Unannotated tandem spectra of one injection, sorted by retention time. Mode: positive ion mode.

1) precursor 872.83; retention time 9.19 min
|Mass|I (%)|
|-----|-----|
|136.05|25|
|158.96|61|
|160.98|27|
|226.95|100|
|227.01|26|
|329.90|26|
|362.92|25|
|430.92|45|
|498.89|27|
|842.18|25|

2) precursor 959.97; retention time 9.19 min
|Mass|I (%)|
|-----|-----|
|120.49|58|
|135.00|57|
|137.78|47|
|226.95|100|
|230.94|55|
|242.91|48|
|341.96|51|
|430.91|88|
|596.98|49|
|897.88|51|

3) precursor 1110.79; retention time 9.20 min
|Mass|I (%)|
|-----|-----|
|100.49|26|
|150.69|28|
|226.95|100|
|362.92|30|
|415.26|28|
|430.91|34|
|431.24|29|
|491.76|28|
|566.89|40|
|1004.75|34|

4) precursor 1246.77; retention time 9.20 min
|Mass|I (%)|
|-----|-----|
|158.96|66|
|217.26|26|
|226.95|100|
|315.12|36|
|350.95|29|
|430.92|27|
|566.70|26|
|592.23|26|
|685.43|30|
|707.10|34|

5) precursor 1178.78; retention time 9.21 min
|Mass|I (%)|
|-----|-----|
|163.62|36|
|218.26|35|
|226.95|100|
|317.43|36|
|323.15|34|
|345.35|38|
|362.92|77|
|498.91|47|
|566.89|90|
|634.88|45|

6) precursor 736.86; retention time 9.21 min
|Mass|I (%)|
|-----|-----|
|65.63|29|
|72.90|28|
|226.95|100|
|227.95|37|
|275.13|29|
|277.13|29|
|338.91|49|
|467.33|29|
|671.52|33|
|736.99|32|

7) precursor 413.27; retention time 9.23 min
|Mass|I (%)|
|-----|-----|
|140.96|100|
|151.10|32|
|192.99|34|
|234.93|37|
|291.02|40|
|371.17|46|
|413.25|37|

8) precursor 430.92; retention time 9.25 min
|Mass|I (%)|
|-----|-----|
|90.98|54|
|95.86|64|
|158.97|55|
|161.04|51|
|162.94|46|
|191.05|47|
|201.90|45|
|226.95|100|
|249.19|52|
|260.02|53|

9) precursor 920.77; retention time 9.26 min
|Mass|I (%)|
|-----|-----|
|70.96|71|
|226.94|100|
|238.96|83|
|341.93|68|
|382.68|72|
|466.86|71|
|599.20|67|
|677.96|78|
|789.97|95|
|805.89|68|

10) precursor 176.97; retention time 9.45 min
|Mass|I (%)|
|-----|-----|
|101.95|37|
|102.41|49|
|116.93|37|
|118.97|41|
|124.01|33|
|138.95|40|
|141.96|36|
|162.88|30|
|168.93|100|
|170.93|43|

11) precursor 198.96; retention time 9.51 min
|Mass|I (%)|
|-----|-----|
|49.48|34|
|78.47|35|
|122.95|87|
|138.96|50|
|155.47|36|
|156.97|100|
|158.96|37|
|174.98|58|
|176.98|37|
|194.91|45|

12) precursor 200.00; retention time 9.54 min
|Mass|I (%)|
|-----|-----|
|117.93|62|
|122.95|100|
|132.94|52|
|138.96|73|
|140.96|81|
|156.96|83|
|158.97|82|
|160.98|61|
|174.98|72|
|176.98|90|

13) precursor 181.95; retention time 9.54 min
|Mass|I (%)|
|-----|-----|
|77.66|53|
|80.96|57|
|97.97|100|
|106.96|58|
|107.67|51|
|120.96|71|
|134.99|69|
|142.94|58|
|152.96|67|
|174.98|55|

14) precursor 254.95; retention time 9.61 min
|Mass|I (%)|
|-----|-----|
|141.63|35|
|160.91|46|
|167.92|100|
|180.92|68|
|183.91|49|
|196.43|40|
|204.44|35|
|208.92|49|
|216.94|53|
|234.95|45|

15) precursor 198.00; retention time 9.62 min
|Mass|I (%)|
|-----|-----|
|99.52|61|
|102.15|55|
|120.96|75|
|128.95|57|
|134.94|56|
|138.96|64|
|140.97|74|
|156.97|74|
|158.97|100|
|174.97|68|

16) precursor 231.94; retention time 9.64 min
|Mass|I (%)|
|-----|-----|
|126.98|49|
|128.95|52|
|161.95|56|
|168.94|78|
|177.91|55|
|178.45|69|
|181.41|100|
|186.94|52|
|199.93|61|
|216.94|50|

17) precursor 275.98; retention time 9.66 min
|Mass|I (%)|
|-----|-----|
|132.91|17|
|158.93|21|
|183.91|19|
|188.80|16|
|198.93|48|
|201.91|25|
|203.92|17|
|216.94|57|
|224.39|17|
|234.95|100|

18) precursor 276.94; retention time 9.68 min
|Mass|I (%)|
|-----|-----|
|118.08|24|
|150.91|33|
|168.93|39|
|183.91|59|
|184.91|25|
|198.93|100|
|216.94|30|
|234.95|75|
|234.98|27|
|252.96|41|

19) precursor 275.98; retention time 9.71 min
|Mass|I (%)|
|-----|-----|
|89.93|27|
|168.93|32|
|183.92|44|
|185.93|40|
|186.94|34|
|198.93|100|
|216.94|58|
|234.95|96|
|235.95|32|
|253.99|28|

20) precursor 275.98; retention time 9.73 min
|Mass|I (%)|
|-----|-----|
|167.92|48|
|168.92|48|
|177.91|33|
|178.92|55|
|181.93|32|
|186.94|46|
|213.92|34|
|216.94|59|
|234.95|100|
|252.96|39|

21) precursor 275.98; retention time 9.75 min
|Mass|I (%)|
|-----|-----|
|180.92|39|
|183.91|38|
|185.93|52|
|198.93|61|
|208.93|32|
|213.92|41|
|216.94|60|
|234.95|100|
|235.95|30|
|252.96|33|

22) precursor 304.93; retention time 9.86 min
|Mass|I (%)|
|-----|-----|
|190.87|43|
|212.07|31|
|228.89|27|
|231.92|28|
|237.88|66|
|245.89|36|
|256.87|30|
|263.91|100|
|269.93|29|
|293.91|30|

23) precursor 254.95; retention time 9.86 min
|Mass|I (%)|
|-----|-----|
|118.35|35|
|167.92|35|
|169.95|45|
|195.91|38|
|198.92|100|
|200.93|61|
|203.94|52|
|216.94|60|
|234.95|83|
|252.96|43|

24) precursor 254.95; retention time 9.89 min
|Mass|I (%)|
|-----|-----|
|108.16|27|
|165.90|44|
|166.92|34|
|168.93|29|
|180.67|29|
|183.91|54|
|198.92|100|
|216.94|46|
|234.94|96|
|252.95|32|

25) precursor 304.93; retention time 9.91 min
|Mass|I (%)|
|-----|-----|
|84.05|36|
|209.87|34|
|227.89|52|
|237.88|65|
|238.86|34|
|243.90|44|
|245.90|32|
|260.92|35|
|263.90|100|
|305.12|32|

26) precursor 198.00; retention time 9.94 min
|Mass|I (%)|
|-----|-----|
|85.22|33|
|126.96|34|
|130.49|28|
|138.96|100|
|140.96|47|
|153.95|27|
|156.97|87|
|174.98|61|
|175.01|28|
|176.98|54|

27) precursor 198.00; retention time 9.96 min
|Mass|I (%)|
|-----|-----|
|72.01|32|
|73.52|29|
|117.98|32|
|120.95|54|
|122.95|39|
|138.95|100|
|140.96|66|
|156.97|87|
|174.98|83|
|176.98|46|

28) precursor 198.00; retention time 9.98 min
|Mass|I (%)|
|-----|-----|
|120.95|52|
|122.95|67|
|137.95|38|
|138.96|100|
|152.95|37|
|156.97|74|
|157.96|46|
|158.97|93|
|174.98|88|
|176.98|76|

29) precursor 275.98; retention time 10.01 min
|Mass|I (%)|
|-----|-----|
|85.82|19|
|165.90|25|
|195.92|28|
|198.93|71|
|208.43|20|
|208.93|19|
|216.94|21|
|217.94|25|
|234.95|100|
|236.95|23|

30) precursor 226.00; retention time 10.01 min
|Mass|I (%)|
|-----|-----|
|86.90|27|
|104.96|48|
|131.56|24|
|135.49|29|
|138.96|26|
|156.97|100|
|174.99|29|
|183.95|28|
|204.93|35|
|220.45|28|

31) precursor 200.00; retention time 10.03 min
|Mass|I (%)|
|-----|-----|
|52.92|45|
|101.62|40|
|120.95|53|
|122.95|64|
|138.96|88|
|140.96|56|
|145.96|45|
|156.96|55|
|174.98|69|
|176.98|100|

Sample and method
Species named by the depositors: Actinomyces
Instrument: maXis
Data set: ICBG Stuffs Upload
Keywords: proteomics
Repository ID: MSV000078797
